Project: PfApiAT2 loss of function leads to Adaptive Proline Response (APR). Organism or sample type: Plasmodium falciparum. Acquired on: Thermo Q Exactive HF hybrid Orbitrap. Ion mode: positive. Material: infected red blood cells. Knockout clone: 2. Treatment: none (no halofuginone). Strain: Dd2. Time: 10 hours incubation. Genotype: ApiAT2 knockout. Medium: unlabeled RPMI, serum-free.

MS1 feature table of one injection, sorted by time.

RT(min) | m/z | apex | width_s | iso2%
5.23 | 174.953 | 3.5e5 | 1 | -
5.23 | 110.020 | 2.6e5 | 5 | -
5.23 | 133.927 | 2.4e5 | 1 | -
5.23 | 83.060 | 3.8e5 | 14 | -
5.24 | 108.081 | 1.2e6 | 5 | -
5.25 | 283.175 | 6.8e5 | 8 | -
5.26 | 300.201 | 6.6e5 | 8 | -
5.27 | 101.071 | 3.4e5 | 13 | -
5.28 | 305.156 | 3.9e5 | 8 | -
5.30 | 130.159 | 9.1e5 | 5 | -
5.30 | 669.179 | 7.2e5 | 1 | -
5.30 | 146.081 | 3.3e5 | 10 | -
5.31 | 505.389 | 9.7e5 | 5 | -
5.34 | 83.060 | 3.2e5 | 4 | -
5.37 | 108.081 | 1.1e6 | 2 | -
5.37 | 491.373 | 4.6e5 | 4 | -
5.37 | 87.055 | 2.5e5 | 3 | -
5.37 | 535.300 | 1.0e6 | 3 | 6
5.39 | 497.314 | 2.5e5 | 3 | -
5.39 | 493.292 | 1.5e6 | 3 | -
5.39 | 511.303 | 1.1e6 | 3 | -
5.39 | 339.289 | 7.9e5 | 3 | -
5.39 | 475.281 | 6.8e5 | 3 | -
5.39 | 533.285 | 3.3e5 | 3 | -
5.39 | 684.162 | 2.7e5 | 14 | -
5.39 | 550.628 | 3.1e5 | 5 | -
5.41 | 108.081 | 1.0e6 | 2 | -
5.41 | 101.071 | 4.3e5 | 14 | -
5.41 | 168.065 | 3.7e5 | 11 | -
5.41 | 481.292 | 2.8e5 | 3 | -
5.41 | 284.098 | 2.5e5 | 6 | -
5.43 | 507.269 | 2.6e5 | 2 | -
5.43 | 467.276 | 1.7e6 | 3 | 4
5.43 | 485.287 | 1.3e6 | 3 | 4
5.43 | 721.229 | 9.6e5 | 3 | 13
5.43 | 313.273 | 9.4e5 | 3 | -
5.43 | 449.265 | 8.5e5 | 3 | 5
5.44 | 675.223 | 2.7e5 | 6 | -
5.44 | 774.540 | 1.2e6 | 3 | -
5.44 | 118.065 | 7.5e5 | 8 | -
5.45 | 527.402 | 8.5e5 | 4 | -
5.47 | 83.616 | 7.2e5 | 4 | -
5.47 | 83.728 | 3.3e5 | 4 | -
5.47 | 83.615 | 2.7e5 | 3 | -
5.47 | 484.282 | 2.5e5 | 4 | -
5.47 | 83.392 | 2.7e5 | 4 | -
5.48 | 182.985 | 1.7e6 | 1 | -
5.48 | 141.958 | 1.3e6 | 1 | -
5.48 | 669.179 | 1.0e6 | 1 | 31
5.48 | 172.956 | 5.8e5 | 1 | -
5.48 | 98.512 | 5.6e5 | 1 | -
5.48 | 159.969 | 4.8e5 | 1 | -
5.48 | 131.930 | 3.2e5 | 1 | -
5.48 | 652.151 | 2.7e5 | 1 | -
5.48 | 113.964 | 2.4e5 | 1 | -
5.48 | 748.525 | 1.9e6 | 3 | -
5.48 | 74.096 | 7.4e5 | 9 | -
5.48 | 788.520 | 4.6e5 | 5 | -
5.48 | 766.571 | 2.5e5 | 3 | -
5.49 | 108.081 | 8.4e5 | 8 | -
5.49 | 738.542 | 5.4e5 | 3 | 10
5.49 | 790.536 | 1.1e6 | 4 | -
5.49 | 85.393 | 3.8e5 | 3 | -
5.50 | 80.502 | 2.7e5 | 3 | -
5.50 | 338.341 | 2.8e5 | 1 | -
5.51 | 98.512 | 5.3e5 | 1 | -
5.51 | 85.169 | 4.4e5 | 2 | -
5.51 | 513.387 | 2.7e5 | 4 | -
5.51 | 211.105 | 3.9e5 | 7 | -
5.51 | 722.510 | 3.6e5 | 3 | -
5.52 | 85.393 | 6.9e5 | 2 | -
5.52 | 85.505 | 3.0e5 | 3 | -
5.52 | 88.284 | 2.5e5 | 3 | -
5.52 | 174.038 | 1.3e6 | 7 | -
5.53 | 82.278 | 3.9e5 | 3 | -
5.53 | 325.087 | 2.8e5 | 6 | -
5.53 | 754.535 | 6.0e5 | 3 | -
5.53 | 755.572 | 5.5e5 | 7 | 5
5.53 | 728.557 | 6.5e5 | 3 | -
5.53 | 730.572 | 4.5e5 | 3 | -
5.53 | 780.551 | 3.6e5 | 3 | -
5.54 | 284.330 | 1.3e6 | 1 | -
5.54 | 669.179 | 1.0e6 | 1 | 33
5.54 | 153.053 | 8.0e5 | 4 | -
5.54 | 204.086 | 4.1e5 | 4 | -
5.54 | 652.152 | 4.1e5 | 1 | -
5.54 | 338.341 | 3.8e5 | 1 | -
5.54 | 762.504 | 3.8e5 | 3 | -
5.54 | 138.055 | 2.7e5 | 2 | -
5.54 | 186.076 | 2.4e5 | 2 | -
5.54 | 752.520 | 4.2e5 | 3 | -
5.55 | 182.985 | 1.2e6 | 2 | -
5.55 | 141.958 | 8.7e5 | 2 | -
5.55 | 82.279 | 6.6e5 | 3 | -
5.55 | 172.956 | 4.7e5 | 2 | -
5.55 | 110.020 | 3.7e5 | 1 | -
5.55 | 131.930 | 3.2e5 | 2 | -
5.55 | 159.969 | 2.9e5 | 3 | -
5.55 | 82.390 | 2.6e5 | 3 | -
5.56 | 726.538 | 1.3e6 | 6 | -
5.56 | 702.541 | 1.0e6 | 3 | -
5.56 | 82.055 | 2.9e5 | 3 | -
5.56 | 756.550 | 2.8e5 | 4 | -
5.56 | 599.503 | 2.4e5 | 3 | -
5.56 | 82.503 | 2.4e5 | 1 | -
5.58 | 82.727 | 7.7e5 | 3 | -
5.58 | 118.065 | 6.7e5 | 2 | -
5.58 | 82.503 | 4.9e5 | 2 | -
5.58 | 82.951 | 4.0e5 | 3 | -
5.58 | 700.525 | 3.4e5 | 3 | -
5.58 | 82.838 | 3.1e5 | 3 | -
5.58 | 605.550 | 3.0e5 | 3 | -
5.58 | 549.917 | 2.8e5 | 4 | -
5.58 | 82.726 | 2.4e5 | 3 | -
5.58 | 242.284 | 5.5e5 | 4 | -
5.58 | 603.534 | 4.3e5 | 3 | -
5.58 | 712.489 | 3.1e5 | 6 | -
5.59 | 79.836 | 9.5e5 | 2 | -
5.59 | 79.612 | 2.5e5 | 1 | -
5.59 | 732.552 | 1.4e6 | 3 | -
5.59 | 136.061 | 1.0e6 | 2 | -
5.59 | 360.362 | 5.5e5 | 4 | -
5.59 | 549.416 | 5.4e5 | 3 | -
5.59 | 83.576 | 2.6e5 | 4 | -
5.60 | 730.537 | 9.5e5 | 3 | -
5.60 | 141.958 | 9.0e5 | 2 | -
5.60 | 79.612 | 7.1e5 | 1 | -
5.60 | 79.947 | 6.4e5 | 2 | -
5.61 | 733.556 | 6.5e5 | 3 | -
5.61 | 79.836 | 1.6e6 | 1 | -
5.61 | 577.518 | 1.1e6 | 3 | 9
5.61 | 79.835 | 4.8e5 | 2 | -
5.61 | 575.503 | 4.3e5 | 4 | -
5.61 | 728.521 | 4.3e5 | 4 | -
5.62 | 79.836 | 1.3e6 | 2 | -
5.63 | 79.724 | 3.2e5 | 4 | -
5.63 | 101.071 | 2.4e5 | 5 | -
5.63 | 136.061 | 1.9e6 | 4 | -
5.63 | 118.065 | 6.7e5 | 2 | -
5.63 | 79.388 | 3.6e5 | 3 | -
5.64 | 704.521 | 2.0e6 | 4 | 11
5.65 | 118.065 | 7.2e5 | 3 | -
5.65 | 702.505 | 7.2e5 | 3 | -
5.65 | 688.489 | 1.4e6 | 3 | -
5.65 | 344.227 | 4.6e5 | 7 | -
5.65 | 700.489 | 3.6e5 | 2 | -
5.65 | 76.722 | 2.9e5 | 2 | -
5.67 | 339.288 | 1.4e6 | 3 | 3
5.67 | 686.474 | 9.9e5 | 3 | -
5.67 | 549.488 | 2.4e5 | 3 | -
5.67 | 108.081 | 7.0e5 | 5 | -
5.67 | 330.300 | 4.0e5 | 5 | -
5.67 | 676.489 | 3.2e5 | 3 | -
5.67 | 732.515 | 2.8e5 | 4 | -
5.67 | 74.096 | 9.8e5 | 4 | -
5.67 | 627.533 | 2.9e5 | 5 | -
5.68 | 535.400 | 5.2e5 | 3 | -
5.68 | 662.474 | 6.3e5 | 2 | -
5.69 | 214.100 | 2.5e5 | 5 | -
5.69 | 305.303 | 1.1e6 | 4 | -
5.69 | 337.273 | 3.3e5 | 3 | -
5.70 | 362.341 | 4.1e5 | 4 | -
5.71 | 186.211 | 1.2e6 | 5 | -
5.71 | 137.045 | 1.2e6 | 2 | -
5.71 | 669.179 | 5.2e5 | 3 | -
5.71 | 618.181 | 1.8e6 | 10 | -
5.71 | 784.510 | 1.2e6 | 5 | -
5.71 | 328.320 | 9.4e5 | 5 | -
5.71 | 791.561 | 8.2e5 | 6 | -
5.71 | 760.582 | 7.8e5 | 2 | -
5.71 | 384.114 | 4.2e5 | 7 | -
5.71 | 603.534 | 4.0e5 | 3 | -
5.71 | 734.531 | 2.4e5 | 5 | -
5.72 | 786.526 | 2.1e6 | 5 | -
5.72 | 74.096 | 1.2e6 | 4 | -
5.72 | 758.566 | 5.3e5 | 2 | -
5.72 | 756.551 | 2.5e5 | 3 | -
5.72 | 736.546 | 2.5e5 | 3 | -
5.73 | 118.065 | 8.7e5 | 7 | -
5.74 | 214.079 | 3.3e5 | 50 | -
5.74 | 732.552 | 2.2e6 | 3 | -
5.74 | 790.556 | 2.0e6 | 6 | -
5.74 | 583.323 | 1.5e6 | 3 | -
5.74 | 614.180 | 1.4e6 | 10 | -
5.74 | 571.428 | 1.4e6 | 3 | -
5.74 | 187.218 | 1.0e6 | 4 | -
5.74 | 760.510 | 8.3e5 | 5 | -
5.74 | 314.305 | 8.0e5 | 7 | -
5.74 | 721.229 | 7.5e5 | 7 | -
5.74 | 83.576 | 7.3e5 | 5 | -
5.74 | 298.346 | 4.7e5 | 4 | -
5.74 | 86.095 | 4.5e5 | 3 | -
5.74 | 601.333 | 3.9e5 | 2 | -
5.74 | 349.292 | 3.4e5 | 5 | -
5.74 | 632.170 | 3.3e5 | 9 | -
5.74 | 619.184 | 3.3e5 | 9 | -
5.74 | 314.341 | 3.0e5 | 4 | -
5.74 | 215.089 | 2.7e5 | 45 | -
5.74 | 341.304 | 2.6e5 | 3 | -
5.74 | 684.162 | 2.6e5 | 7 | -
